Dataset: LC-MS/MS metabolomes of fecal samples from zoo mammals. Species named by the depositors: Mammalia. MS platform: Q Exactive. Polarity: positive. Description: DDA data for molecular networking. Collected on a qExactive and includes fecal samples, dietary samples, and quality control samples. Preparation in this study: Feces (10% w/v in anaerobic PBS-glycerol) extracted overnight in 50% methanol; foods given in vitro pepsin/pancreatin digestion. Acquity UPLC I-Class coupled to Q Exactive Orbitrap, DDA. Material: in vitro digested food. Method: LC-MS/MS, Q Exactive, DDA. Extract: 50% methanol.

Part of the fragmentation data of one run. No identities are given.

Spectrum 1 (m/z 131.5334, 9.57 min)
[88.004, 100]
[97.009, 88]
[111.020, 47]
[115.964, 27]
[87.004, 20]
[89.002, 16]
[100.014, 15]
[98.007, 6]
[113.963, 5]
[112.017, 5]
[106.015, 5]
[96.009, 3]

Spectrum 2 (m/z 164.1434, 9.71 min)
[123.092, 100]
[164.143, 54]
[124.095, 5]
[122.096, 4]

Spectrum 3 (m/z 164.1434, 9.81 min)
[123.092, 100]
[164.143, 75]
[124.095, 4]

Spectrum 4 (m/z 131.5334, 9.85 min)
[88.004, 100]
[97.009, 94]
[111.020, 43]
[115.964, 23]
[89.002, 19]
[98.007, 13]
[87.004, 13]
[112.018, 6]
[116.972, 5]
[106.014, 5]
[120.026, 3]
[86.096, 3]

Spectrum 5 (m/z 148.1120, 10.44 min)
[148.112, 100]
[123.964, 76]
[64.928, 11]
[124.968, 5]
[105.954, 5]

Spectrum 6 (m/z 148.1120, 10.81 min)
[123.964, 100]
[148.112, 50]
[64.927, 17]
[105.954, 8]
[124.968, 6]

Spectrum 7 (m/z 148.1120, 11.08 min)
[123.964, 100]
[148.112, 58]
[64.927, 19]
[105.954, 6]
[124.968, 6]

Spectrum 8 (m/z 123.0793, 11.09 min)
[82.065, 100]
[83.060, 80]

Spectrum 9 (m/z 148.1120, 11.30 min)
[123.964, 100]
[148.112, 68]
[64.927, 20]
[105.953, 7]
[124.968, 6]

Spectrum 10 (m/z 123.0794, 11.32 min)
[82.065, 100]
[83.060, 72]
[79.054, 40]

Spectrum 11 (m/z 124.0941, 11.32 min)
[83.060, 100]
[82.065, 45]
[107.060, 20]

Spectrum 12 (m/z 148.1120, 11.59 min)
[123.964, 100]
[148.112, 51]
[64.927, 19]
[105.954, 8]
[124.968, 7]

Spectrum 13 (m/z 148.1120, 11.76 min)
[123.964, 100]
[148.112, 46]
[64.927, 20]
[105.954, 7]
[124.968, 5]

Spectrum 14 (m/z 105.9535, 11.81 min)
[79.054, 100]
[92.471, 67]
[73.873, 61]
[93.213, 58]
[75.249, 57]
[54.991, 52]
[85.415, 50]
[58.237, 48]

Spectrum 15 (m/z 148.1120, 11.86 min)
[148.112, 100]
[123.964, 85]
[64.927, 15]
[105.954, 8]
[124.968, 7]
[108.081, 4]

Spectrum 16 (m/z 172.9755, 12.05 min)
[100.024, 100]
[117.970, 57]
[116.972, 52]
[118.035, 43]
[123.040, 33]
[139.988, 31]
[140.985, 29]
[118.967, 21]
[148.978, 21]
[149.960, 20]
[82.014, 20]
[172.975, 15]
[141.051, 14]
[130.966, 11]
[141.983, 11]
[88.953, 3]

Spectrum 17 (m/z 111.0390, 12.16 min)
[87.004, 100]
[97.010, 37]
[88.004, 25]
[96.009, 21]
[89.002, 11]
[70.040, 5]
[106.015, 5]
[100.011, 4]
[98.008, 4]

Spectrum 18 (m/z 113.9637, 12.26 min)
[71.029, 100]
[91.001, 97]
[80.034, 54]
[91.999, 17]
[100.006, 16]
[72.937, 14]
[94.045, 8]
[81.996, 5]
[100.024, 5]
[62.024, 5]
[89.040, 4]
[90.948, 3]

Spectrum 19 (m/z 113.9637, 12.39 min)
[71.029, 100]
[91.001, 60]
[80.034, 51]
[72.937, 28]
[91.999, 12]
[100.006, 10]
[90.948, 7]
[113.964, 6]
[94.045, 5]
[100.024, 4]
[62.024, 3]

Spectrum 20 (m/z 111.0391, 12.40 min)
[87.004, 100]
[96.009, 26]
[97.010, 15]
[88.004, 14]
[98.007, 5]
[77.999, 4]
[70.040, 4]

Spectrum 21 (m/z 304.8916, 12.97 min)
[253.880, 100]
[226.893, 49]
[208.883, 22]
[197.891, 19]
[276.897, 18]
[215.902, 16]
[235.869, 10]
[258.883, 9]
[227.893, 5]
[257.876, 5]
[220.907, 4]
[231.899, 4]
[180.888, 3]
[249.912, 3]
[163.147, 3]

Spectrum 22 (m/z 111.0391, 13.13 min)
[87.004, 100]
[96.009, 26]
[97.009, 10]
[88.004, 8]
[72.937, 6]
[56.965, 5]
[70.942, 5]
[77.999, 5]
[70.958, 4]
[88.023, 4]
[99.014, 4]
[90.948, 3]

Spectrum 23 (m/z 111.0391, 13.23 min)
[87.004, 100]
[96.009, 26]
[97.010, 12]
[88.004, 10]
[88.023, 6]
[72.937, 5]
[56.965, 5]
[77.999, 5]
[70.942, 5]
[70.958, 4]
[99.013, 3]
[90.948, 3]

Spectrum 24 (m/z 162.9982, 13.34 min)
[100.024, 100]
[105.033, 52]
[121.957, 50]
[139.982, 39]
[118.035, 39]
[140.030, 25]
[140.972, 20]
[123.040, 18]
[82.014, 16]
[84.960, 15]
[139.968, 12]
[141.051, 10]
[116.966, 8]
[80.931, 6]

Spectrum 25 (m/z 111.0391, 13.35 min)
[87.004, 100]
[96.009, 24]
[97.009, 14]
[88.004, 12]
[88.023, 10]
[56.965, 9]
[70.942, 7]
[70.958, 5]
[72.937, 4]
[77.999, 4]
[90.948, 4]
[60.045, 4]
[99.013, 4]
[97.028, 3]

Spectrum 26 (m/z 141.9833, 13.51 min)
[118.967, 100]
[120.024, 61]
[113.964, 20]
[141.983, 20]
[60.958, 17]
[100.024, 17]
[59.931, 13]
[97.008, 10]
[72.937, 8]
[131.974, 8]
[118.035, 7]
[116.972, 5]
[100.957, 5]
[58.961, 5]
[90.948, 5]
[88.023, 5]
[79.018, 4]
[56.943, 4]
[102.013, 4]
[101.025, 4]
[70.958, 4]
[123.040, 4]
[118.943, 3]
[117.975, 3]

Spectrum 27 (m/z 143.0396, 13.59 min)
[120.024, 100]
[84.960, 75]
[118.967, 29]
[60.958, 21]
[97.008, 15]
[102.970, 13]
[120.965, 7]
[143.040, 7]
[79.018, 5]
[59.931, 5]
[102.013, 5]
[88.023, 5]
[113.964, 5]
[125.986, 4]
[120.981, 4]
[102.022, 4]
[78.997, 3]
[56.965, 3]

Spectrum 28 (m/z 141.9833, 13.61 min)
[118.967, 100]
[120.024, 51]
[100.024, 19]
[113.964, 19]
[141.984, 16]
[59.931, 14]
[60.958, 14]
[79.018, 10]
[72.937, 9]
[88.023, 8]
[97.008, 8]
[118.035, 7]
[131.974, 7]
[100.957, 7]
[116.972, 5]
[101.025, 5]
[90.948, 4]
[56.943, 4]
[58.961, 4]
[70.958, 3]
[82.014, 3]

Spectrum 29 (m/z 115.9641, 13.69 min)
[56.965, 100]
[74.938, 20]
[92.948, 11]
[115.964, 8]
[70.065, 5]

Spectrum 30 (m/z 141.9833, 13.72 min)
[118.967, 100]
[120.024, 38]
[141.983, 19]
[100.024, 18]
[113.964, 17]
[59.930, 15]
[72.937, 8]
[60.958, 8]
[131.974, 7]
[118.035, 7]
[97.008, 6]
[100.957, 6]
[116.972, 6]
[90.948, 6]
[56.943, 5]
[139.988, 3]
[123.040, 3]
[82.014, 3]

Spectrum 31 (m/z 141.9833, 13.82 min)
[118.967, 100]
[120.024, 40]
[113.964, 21]
[100.024, 19]
[141.984, 15]
[59.930, 14]
[72.937, 11]
[131.974, 9]
[116.972, 7]
[118.035, 7]
[97.007, 6]
[100.957, 6]
[90.948, 6]
[60.958, 6]
[56.943, 5]
[101.025, 5]
[70.958, 4]

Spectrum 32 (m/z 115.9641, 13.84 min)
[56.965, 100]
[74.938, 25]
[92.948, 12]
[115.964, 10]
[70.065, 5]
[57.935, 5]
[72.937, 3]

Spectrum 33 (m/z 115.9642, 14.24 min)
[56.965, 100]
[74.938, 23]
[57.935, 12]
[92.948, 9]
[115.964, 8]
[55.935, 8]
[72.937, 7]
[70.065, 6]
[97.991, 3]
[90.948, 3]
[113.964, 3]
